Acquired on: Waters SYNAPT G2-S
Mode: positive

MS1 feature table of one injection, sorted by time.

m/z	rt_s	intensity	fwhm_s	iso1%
758.577	586	4.6e2	15	-
605.488	586	4.2e2	25	-
668.618	586	4.1e2	49	-
927.732	586	4.1e2	9	-
642.513	586	3.8e2	12	-
762.581	586	3.7e2	13	-
335.126	586	3.5e2	56	-
170.097	586	3.2e2	13	-
334.337	586	3.1e2	14	-
760.573	586	3.1e2	13	-
451.327	586	2.9e2	32	-
327.201	586	2.6e2	7	-
677.513	586	2.6e2	10	-
510.894	587	1.1e3	6	70
1020.783	587	6.4e2	6	-
771.563	587	4.7e2	25	-
830.540	587	4.0e2	15	-
762.568	587	3.4e2	21	-
656.542	587	2.1e2	9	-
728.553	588	8.2e2	6	55
747.558	588	5.5e2	23	-
820.624	588	4.7e2	9	-
776.617	588	4.1e2	15	-
667.560	588	3.4e2	9	-
664.464	588	3.2e2	6	-
766.566	588	2.6e2	5	-
355.070	588	2.5e2	16	-
572.412	588	2.5e2	14	-
535.362	588	2.4e2	9	-
282.279	588	2.2e2	10	-
749.555	588	2.1e2	9	-
284.295	589	7.5e2	4	-
495.308	589	6.8e2	19	-
577.340	589	5.9e2	14	-
617.403	589	4.3e2	8	-
773.583	589	3.9e2	12	-
705.459	589	3.4e2	6	-
646.465	589	3.3e2	13	-
727.533	589	3.0e2	7	-
479.335	589	2.7e2	14	-
